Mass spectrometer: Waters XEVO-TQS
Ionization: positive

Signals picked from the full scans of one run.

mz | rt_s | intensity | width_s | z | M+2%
610.365 | 35 | 9.8e7 | 5 | - | -
610.301 | 35 | 9.8e7 | 5 | - | -
610.685 | 35 | 9.5e7 | 5 | - | -
610.749 | 35 | 9.4e7 | 5 | - | -
610.429 | 35 | 9.4e7 | 5 | - | -
610.877 | 35 | 9.3e7 | 5 | - | -
610.941 | 35 | 9.0e7 | 5 | - | -
610.557 | 35 | 9.0e7 | 5 | - | -
611.005 | 35 | 8.6e7 | 5 | - | -
609.277 | 35 | 8.2e7 | 5 | - | -
683.843 | 36 | 1.3e8 | 5 | - | -
683.779 | 36 | 1.3e8 | 5 | - | -
683.907 | 36 | 1.3e8 | 5 | - | -
683.651 | 36 | 1.3e8 | 5 | - | -
683.587 | 36 | 1.3e8 | 5 | - | -
683.971 | 36 | 1.2e8 | 5 | - | -
683.715 | 36 | 1.2e8 | 5 | - | -
683.523 | 36 | 1.2e8 | 5 | - | -
684.035 | 36 | 1.2e8 | 5 | - | -
683.459 | 36 | 1.1e8 | 5 | - | -
683.395 | 36 | 1.1e8 | 5 | - | -
684.227 | 36 | 1.1e8 | 5 | - | -
684.739 | 36 | 1.1e8 | 5 | - | -
684.163 | 36 | 1.1e8 | 5 | - | -
684.099 | 36 | 1.1e8 | 5 | - | -
684.547 | 36 | 1.1e8 | 5 | - | -
684.867 | 36 | 1.1e8 | 5 | - | -
684.931 | 36 | 1.1e8 | 5 | - | -
684.611 | 36 | 1.0e8 | 5 | - | -
684.803 | 36 | 1.0e8 | 5 | - | -
684.675 | 36 | 1.0e8 | 5 | - | -
684.995 | 36 | 1.0e8 | 5 | - | -
610.621 | 36 | 1.0e8 | 5 | - | -
684.419 | 36 | 9.9e7 | 5 | - | -
610.493 | 36 | 9.8e7 | 5 | - | -
684.483 | 36 | 9.8e7 | 5 | - | -
684.291 | 36 | 9.3e7 | 5 | - | -
684.355 | 36 | 9.3e7 | 5 | - | -
683.331 | 36 | 9.2e7 | 5 | - | -
685.251 | 36 | 8.9e7 | 5 | - | -
685.699 | 36 | 8.8e7 | 5 | - | -
685.059 | 36 | 8.8e7 | 5 | - | -
685.443 | 36 | 8.5e7 | 5 | - | -
685.123 | 36 | 8.5e7 | 5 | - | -
611.069 | 36 | 8.3e7 | 5 | - | -
685.315 | 36 | 8.3e7 | 5 | - | -
685.827 | 36 | 8.3e7 | 5 | - | -
685.379 | 36 | 8.3e7 | 5 | - | -
685.635 | 36 | 8.2e7 | 5 | - | -
685.187 | 36 | 8.2e7 | 5 | - | -
611.133 | 36 | 8.2e7 | 5 | - | -
685.891 | 36 | 8.1e7 | 5 | - | -
685.763 | 36 | 8.0e7 | 5 | - | -
685.507 | 36 | 8.0e7 | 5 | - | -
611.261 | 36 | 7.7e7 | 5 | - | -
685.571 | 36 | 7.7e7 | 5 | - | -
611.773 | 36 | 7.4e7 | 5 | - | -
685.955 | 36 | 7.4e7 | 6 | - | -
535.735 | 36 | 7.3e7 | 7 | - | -
611.197 | 36 | 7.2e7 | 5 | - | -
535.991 | 36 | 7.2e7 | 7 | - | -
611.453 | 36 | 7.1e7 | 5 | - | -
611.965 | 36 | 7.0e7 | 5 | - | -
683.267 | 36 | 7.0e7 | 6 | - | -
611.709 | 36 | 7.0e7 | 5 | - | -
611.645 | 36 | 7.0e7 | 5 | - | -
611.837 | 36 | 7.0e7 | 5 | - | -
611.325 | 36 | 6.9e7 | 5 | - | -
686.019 | 36 | 6.8e7 | 7 | - | -
611.901 | 36 | 6.8e7 | 5 | - | -
611.581 | 36 | 6.7e7 | 5 | - | -
611.517 | 36 | 6.6e7 | 6 | - | -
611.389 | 36 | 6.6e7 | 7 | - | -
612.029 | 37 | 4.6e7 | 10 | - | -
388.139 | 38 | 4.2e7 | 52 | - | -
388.075 | 38 | 4.1e7 | 29 | - | -
387.883 | 38 | 4.0e7 | 28 | - | -
388.267 | 38 | 4.0e7 | 68 | - | -
485.619 | 38 | 3.6e7 | 151 | - | -
326.182 | 39 | 2.6e7 | 153 | - | -
334.631 | 40 | 2.6e7 | 182 | - | -
305.572 | 40 | 1.9e7 | 420 | - | -
334.695 | 40 | 1.7e7 | 186 | - | -
459.889 | 40 | 1.5e7 | 218 | - | -
459.953 | 41 | 1.5e7 | 163 | - | -
91.027 | 41 | 1.5e7 | 20 | - | -
487.667 | 42 | 1.9e7 | 166 | - | -
460.273 | 42 | 1.8e7 | 189 | - | -
535.799 | 43 | 1.7e7 | 116 | - | -
535.863 | 43 | 1.6e7 | 133 | - | -
535.543 | 43 | 1.6e7 | 97 | - | -
460.017 | 43 | 1.5e7 | 194 | - | -
536.055 | 43 | 1.5e7 | 83 | - | -
612.157 | 43 | 1.4e7 | 88 | - | -
402.092 | 44 | 1.6e7 | 516 | - | -
460.401 | 44 | 1.5e7 | 61 | - | -
536.119 | 44 | 1.4e7 | 95 | - | -
686.851 | 44 | 1.3e7 | 289 | - | -
535.415 | 44 | 1.3e7 | 90 | - | -
487.923 | 47 | 1.3e7 | 26 | - | -
488.307 | 47 | 1.3e7 | 7 | - | -
459.697 | 48 | 2.4e7 | 218 | - | -
513.589 | 49 | 3.0e7 | 131 | - | -
359.465 | 50 | 3.4e7 | 85 | - | -
402.284 | 53 | 1.7e7 | 462 | - | -
140.055 | 54 | 2.3e7 | 216 | - | -
401.836 | 54 | 1.6e7 | 516 | - | -
686.915 | 55 | 1.5e7 | 91 | - | -
535.479 | 55 | 1.5e7 | 111 | - | -
140.119 | 56 | 2.3e7 | 215 | - | -
535.671 | 56 | 1.6e7 | 133 | - | -
402.412 | 56 | 1.5e7 | 248 | - | -
686.787 | 56 | 1.5e7 | 175 | - | -
535.607 | 57 | 1.6e7 | 116 | - | -
334.759 | 57 | 1.3e7 | 34 | - | -
686.275 | 60 | 1.6e7 | 174 | - | -
402.156 | 61 | 1.6e7 | 472 | - | -
686.595 | 61 | 1.4e7 | 80 | - | -
686.403 | 61 | 1.4e7 | 184 | - | -
542.199 | 61 | 1.3e7 | 14 | - | -
401.772 | 64 | 1.5e7 | 168 | - | -
760.777 | 65 | 1.3e7 | 16 | - | -
686.723 | 66 | 1.4e7 | 31 | - | -
90.963 | 74 | 1.5e7 | 15 | - | -
686.531 | 77 | 1.4e7 | 189 | - | -
402.028 | 78 | 1.8e7 | 460 | - | -
402.348 | 78 | 1.7e7 | 356 | - | -
401.900 | 79 | 1.7e7 | 503 | - | -
833.999 | 79 | 1.5e7 | 89 | - | -
402.220 | 80 | 1.8e7 | 478 | - | -
401.964 | 80 | 1.7e7 | 485 | - | -
686.467 | 80 | 1.4e7 | 127 | - | -
683.203 | 82 | 1.6e7 | 174 | - | -
833.551 | 82 | 1.5e7 | 121 | - | -
833.935 | 83 | 1.6e7 | 50 | - | -
833.871 | 83 | 1.4e7 | 125 | - | -
535.927 | 85 | 1.7e7 | 142 | - | -
686.659 | 86 | 1.4e7 | 384 | - | -
686.339 | 86 | 1.4e7 | 170 | - | -
267.681 | 86 | 1.4e7 | 18 | - | -
90.899 | 88 | 1.4e7 | 24 | - | -
305.956 | 94 | 1.3e7 | 10 | - | -
91.155 | 103 | 1.3e7 | 10 | - | -
833.935 | 104 | 1.3e7 | 40 | - | -
460.401 | 110 | 1.3e7 | 120 | - | -
686.595 | 129 | 1.3e7 | 202 | - | -
305.636 | 130 | 1.3e7 | 348 | - | -
181.082 | 187 | 1.4e7 | 142 | - | -
331.431 | 193 | 2.1e7 | 239 | - | -
180.698 | 210 | 1.4e7 | 103 | - | -
139.927 | 211 | 2.5e7 | 216 | - | -
139.735 | 211 | 2.3e7 | 217 | - | -
139.607 | 214 | 1.9e7 | 217 | - | -
139.479 | 215 | 1.4e7 | 215 | - | -
139.671 | 217 | 2.1e7 | 217 | - | -
180.826 | 217 | 1.4e7 | 224 | - | -
180.890 | 218 | 1.4e7 | 218 | - | -
139.991 | 221 | 2.3e7 | 219 | - | -
180.762 | 223 | 1.3e7 | 141 | - | -
139.543 | 226 | 1.7e7 | 219 | - | -
144.920 | 226 | 1.4e7 | 120 | - | -
123.990 | 226 | 1.3e7 | 30 | - | -
144.792 | 228 | 1.3e7 | 123 | - | -
139.863 | 230 | 2.6e7 | 213 | - | -
181.018 | 230 | 1.5e7 | 206 | - | -
140.183 | 231 | 1.8e7 | 215 | - | -
180.954 | 231 | 1.5e7 | 291 | - | -
145.048 | 231 | 1.3e7 | 119 | - | -
139.799 | 234 | 2.2e7 | 223 | - | -
180.634 | 236 | 1.3e7 | 113 | - | -
267.681 | 238 | 1.9e7 | 268 | - | -
267.553 | 238 | 1.3e7 | 114 | - | -
144.856 | 240 | 1.4e7 | 116 | - | -
269.922 | 243 | 1.3e7 | 131 | - | -
144.728 | 246 | 1.3e7 | 113 | - | -
267.745 | 250 | 2.2e7 | 298 | - | -
144.664 | 250 | 1.3e7 | 103 | - | -
269.602 | 250 | 1.3e7 | 54 | - | -
269.794 | 252 | 1.3e7 | 120 | - | -
269.986 | 255 | 1.3e7 | 124 | - | -
268.065 | 259 | 2.3e7 | 419 | - | -
268.001 | 267 | 2.4e7 | 416 | - | -
267.617 | 272 | 1.6e7 | 266 | - | -
269.858 | 273 | 1.3e7 | 155 | - | -
798.668 | 276 | 1.7e7 | 286 | - | -
267.937 | 287 | 2.5e7 | 285 | - | -
832.527 | 288 | 1.3e7 | 177 | - | -
798.988 | 289 | 1.6e7 | 244 | - | -
331.431 | 294 | 1.4e7 | 58 | - | -
798.924 | 296 | 1.4e7 | 266 | - | -
833.295 | 305 | 1.3e7 | 16 | - | -
179.226 | 306 | 1.3e7 | 75 | - | -
798.604 | 307 | 1.5e7 | 268 | - | -
270.050 | 313 | 1.4e7 | 10 | - | -
798.860 | 316 | 1.5e7 | 262 | - | -
798.796 | 325 | 1.5e7 | 277 | - | -
798.348 | 326 | 1.5e7 | 278 | - | -
832.463 | 327 | 1.4e7 | 163 | - | -
798.412 | 330 | 1.5e7 | 258 | - | -
832.783 | 334 | 1.3e7 | 132 | - | -
798.476 | 339 | 1.5e7 | 274 | - | -
761.289 | 343 | 1.3e7 | 106 | - | -
761.033 | 345 | 1.5e7 | 258 | - | -
798.540 | 352 | 1.5e7 | 272 | - | -
331.431 | 352 | 1.4e7 | 43 | - | -
798.732 | 357 | 1.5e7 | 276 | - | -
326.502 | 357 | 1.3e7 | 35 | - | -
609.469 | 357 | 1.3e7 | 147 | - | -
686.275 | 359 | 1.6e7 | 230 | - | -
760.521 | 360 | 1.9e7 | 222 | - | -
833.103 | 360 | 1.3e7 | 13 | - | -
832.655 | 361 | 1.4e7 | 130 | - | -
832.143 | 361 | 1.4e7 | 158 | - | -
832.399 | 362 | 1.5e7 | 147 | - | -
832.591 | 367 | 1.5e7 | 159 | - | -
832.719 | 367 | 1.5e7 | 128 | - | -
401.772 | 367 | 1.3e7 | 208 | - | -
833.295 | 367 | 1.3e7 | 16 | - | -
139.799 | 367 | 1.3e7 | 35 | - | -
610.045 | 368 | 1.4e7 | 183 | - | -
832.271 | 368 | 1.3e7 | 165 | - | -
798.284 | 370 | 1.4e7 | 258 | - | -
683.203 | 373 | 1.4e7 | 230 | - | -
760.329 | 374 | 2.1e7 | 195 | - | -
799.116 | 374 | 1.3e7 | 241 | - | -
760.137 | 377 | 2.8e7 | 212 | - | -
761.097 | 377 | 1.6e7 | 216 | - | -
752.008 | 377 | 1.3e7 | 11 | - | -
686.915 | 381 | 1.3e7 | 80 | - | -
760.649 | 384 | 1.9e7 | 218 | - | -
761.161 | 384 | 1.4e7 | 178 | - | -
750.280 | 385 | 1.6e7 | 262 | - | -
686.467 | 385 | 1.3e7 | 222 | - | -
760.841 | 386 | 1.9e7 | 234 | - | -
760.777 | 386 | 1.9e7 | 196 | - | -
760.905 | 388 | 1.7e7 | 248 | - | -
686.595 | 388 | 1.3e7 | 95 | - | -
832.911 | 389 | 1.4e7 | 17 | - | -
832.975 | 389 | 1.3e7 | 48 | - | -
832.335 | 389 | 1.3e7 | 150 | - | -
609.533 | 391 | 1.3e7 | 91 | - | -
686.979 | 391 | 1.3e7 | 56 | - | -
760.713 | 394 | 1.9e7 | 184 | - | -
760.969 | 395 | 1.9e7 | 229 | - | -
757.193 | 396 | 2.1e7 | 208 | - | -
760.457 | 396 | 2.0e7 | 203 | - | -
686.339 | 396 | 1.4e7 | 207 | - | -
760.585 | 397 | 2.0e7 | 190 | - | -
760.265 | 399 | 2.3e7 | 203 | - | -
760.393 | 399 | 2.0e7 | 215 | - | -
686.403 | 399 | 1.3e7 | 150 | - | -
178.842 | 406 | 2.2e7 | 222 | - | -
178.714 | 407 | 1.8e7 | 235 | - | -
178.522 | 407 | 1.5e7 | 243 | - | -
179.098 | 409 | 2.1e7 | 235 | - | -
179.226 | 409 | 1.4e7 | 120 | - | -
178.650 | 411 | 1.9e7 | 233 | - | -
761.225 | 413 | 1.3e7 | 143 | - | -
180.634 | 417 | 1.3e7 | 54 | - | -
751.112 | 418 | 2.0e7 | 289 | - | -
178.778 | 421 | 2.3e7 | 221 | - | -
331.431 | 421 | 1.6e7 | 15 | - | -
181.146 | 422 | 1.5e7 | 98 | - | -
750.472 | 425 | 2.3e7 | 339 | - | -
750.344 | 425 | 2.3e7 | 249 | - | -
751.368 | 425 | 1.6e7 | 253 | - | -
751.752 | 425 | 1.5e7 | 219 | - | -
179.034 | 427 | 2.1e7 | 228 | - | -
180.762 | 427 | 1.5e7 | 71 | - | -
751.624 | 427 | 1.5e7 | 215 | - | -
139.927 | 428 | 1.8e7 | 135 | - | -
181.082 | 428 | 1.4e7 | 98 | - | -
139.799 | 430 | 1.7e7 | 105 | - | -
139.863 | 430 | 1.7e7 | 137 | - | -
139.543 | 430 | 1.6e7 | 76 | - | -
140.119 | 430 | 1.5e7 | 130 | - | -
179.162 | 431 | 1.8e7 | 231 | - | -
140.055 | 432 | 1.7e7 | 141 | - | -
180.698 | 432 | 1.3e7 | 84 | - | -
180.890 | 433 | 1.5e7 | 84 | - | -
178.906 | 435 | 2.2e7 | 226 | - | -
178.586 | 435 | 1.8e7 | 223 | - | -
139.607 | 435 | 1.5e7 | 120 | - | -
178.970 | 436 | 2.1e7 | 232 | - | -
180.826 | 436 | 1.4e7 | 58 | - | -
751.240 | 437 | 1.8e7 | 272 | - | -
139.991 | 437 | 1.6e7 | 161 | - | -
140.183 | 437 | 1.3e7 | 48 | - | -
181.018 | 438 | 1.4e7 | 68 | - | -
139.735 | 439 | 1.8e7 | 138 | - | -
139.671 | 439 | 1.6e7 | 117 | - | -
750.984 | 440 | 2.6e7 | 283 | - | -
750.728 | 441 | 2.8e7 | 278 | - | -
750.664 | 441 | 2.8e7 | 270 | - | -
750.920 | 441 | 2.8e7 | 272 | - | -
750.792 | 441 | 2.8e7 | 274 | - | -
750.536 | 441 | 2.6e7 | 284 | - | -
750.408 | 441 | 2.3e7 | 231 | - | -
751.176 | 442 | 2.1e7 | 255 | - | -
751.432 | 445 | 1.3e7 | 220 | - | -
751.048 | 446 | 2.3e7 | 322 | - | -
750.600 | 447 | 2.5e7 | 328 | - | -
751.944 | 447 | 1.4e7 | 196 | - | -
751.880 | 448 | 1.5e7 | 157 | - | -
118.037 | 450 | 2.0e7 | 165 | - | -
117.845 | 450 | 2.0e7 | 202 | - | -
117.973 | 450 | 1.9e7 | 198 | - | -
118.165 | 450 | 1.9e7 | 195 | - | -
118.293 | 450 | 1.3e7 | 108 | - | -
117.909 | 451 | 2.1e7 | 204 | - | -
118.229 | 451 | 1.8e7 | 205 | - | -
117.653 | 451 | 1.5e7 | 137 | - | -
751.304 | 452 | 1.7e7 | 265 | - | -
149.784 | 452 | 1.6e7 | 103 | - | -
754.184 | 454 | 1.3e7 | 134 | - | -
751.688 | 456 | 1.5e7 | 246 | - | -
180.890 | 457 | 1.3e7 | 94 | - | -
750.856 | 458 | 2.8e7 | 319 | - | -
578.234 | 458 | 1.6e7 | 207 | - | -
751.560 | 459 | 1.7e7 | 239 | - | -
751.496 | 459 | 1.4e7 | 221 | - | -
533.943 | 464 | 2.0e7 | 197 | - | -
534.199 | 468 | 1.7e7 | 231 | - | -
490.099 | 470 | 1.7e7 | 205 | - | -
621.694 | 470 | 1.6e7 | 148 | - | -
751.816 | 471 | 1.7e7 | 215 | - | -
181.018 | 472 | 1.3e7 | 90 | - | -
578.106 | 474 | 1.9e7 | 195 | - | -
180.954 | 474 | 1.3e7 | 91 | - | -
710.277 | 474 | 1.3e7 | 122 | - | -
622.078 | 477 | 1.8e7 | 201 | - | -
118.101 | 479 | 2.1e7 | 197 | - | -
117.717 | 479 | 1.7e7 | 151 | - | -
150.232 | 479 | 1.3e7 | 96 | - | -
666.369 | 480 | 1.3e7 | 70 | - | -
533.815 | 482 | 1.8e7 | 223 | - | -
534.391 | 482 | 1.3e7 | 89 | - | -
178.586 | 483 | 1.7e7 | 104 | - | -
710.021 | 483 | 1.7e7 | 169 | - | -
489.715 | 484 | 1.3e7 | 146 | - | -
709.637 | 484 | 1.3e7 | 130 | - | -
709.765 | 486 | 1.4e7 | 140 | - | -
534.263 | 488 | 1.5e7 | 164 | - | -
577.850 | 490 | 2.0e7 | 248 | - | -
534.327 | 490 | 1.4e7 | 138 | - | -
665.921 | 492 | 1.5e7 | 170 | - | -
490.291 | 494 | 1.3e7 | 124 | - | -
666.049 | 495 | 1.5e7 | 160 | - | -
665.985 | 495 | 1.4e7 | 173 | - | -
710.149 | 497 | 1.5e7 | 165 | - | -
709.957 | 497 | 1.5e7 | 183 | - | -
709.701 | 497 | 1.3e7 | 147 | - | -
533.687 | 498 | 1.5e7 | 152 | - | -
533.879 | 500 | 1.9e7 | 252 | - | -
489.843 | 501 | 1.4e7 | 165 | - | -
754.120 | 501 | 1.4e7 | 120 | - | -
117.781 | 502 | 1.8e7 | 196 | - | -
621.886 | 502 | 1.6e7 | 225 | - | -
578.426 | 503 | 1.4e7 | 96 | - | -
578.362 | 503 | 1.3e7 | 141 | - | -
150.168 | 504 | 1.7e7 | 102 | - | -
709.893 | 504 | 1.4e7 | 249 | - | -
753.864 | 504 | 1.3e7 | 137 | - | -
577.658 | 505 | 1.5e7 | 160 | - | -
117.589 | 505 | 1.4e7 | 124 | - | -
534.007 | 506 | 1.8e7 | 257 | - | -
665.857 | 506 | 1.5e7 | 175 | - | -
753.928 | 506 | 1.4e7 | 132 | - | -
577.594 | 507 | 1.4e7 | 143 | - | -
149.976 | 508 | 1.7e7 | 107 | - | -
622.270 | 508 | 1.5e7 | 134 | - | -
149.720 | 508 | 1.4e7 | 91 | - | -
534.135 | 509 | 1.8e7 | 249 | - | -
665.665 | 509 | 1.3e7 | 122 | - | -
149.656 | 509 | 1.3e7 | 83 | - | -
149.592 | 509 | 1.3e7 | 48 | - | -
149.848 | 510 | 1.4e7 | 102 | - | -
666.305 | 510 | 1.3e7 | 106 | - | -
577.914 | 511 | 1.8e7 | 244 | - | -
577.722 | 511 | 1.7e7 | 230 | - | -
578.298 | 511 | 1.6e7 | 148 | - | -
490.227 | 511 | 1.6e7 | 153 | - | -
489.971 | 511 | 1.6e7 | 185 | - | -
666.241 | 511 | 1.5e7 | 145 | - | -
666.177 | 511 | 1.4e7 | 146 | - | -
534.071 | 512 | 1.8e7 | 253 | - | -
621.950 | 512 | 1.8e7 | 267 | - | -
621.758 | 512 | 1.7e7 | 180 | - | -
150.104 | 512 | 1.6e7 | 103 | - | -
621.630 | 512 | 1.5e7 | 141 | - | -
621.566 | 512 | 1.4e7 | 116 | - | -
754.056 | 512 | 1.3e7 | 117 | - | -
665.793 | 514 | 1.4e7 | 159 | - | -
578.042 | 515 | 1.8e7 | 205 | - | -
622.206 | 515 | 1.6e7 | 207 | - | -
533.623 | 515 | 1.4e7 | 152 | - | -
533.559 | 515 | 1.4e7 | 122 | - | -
577.786 | 516 | 1.8e7 | 231 | - | -
710.341 | 516 | 1.3e7 | 107 | - | -
710.085 | 518 | 1.5e7 | 146 | - | -
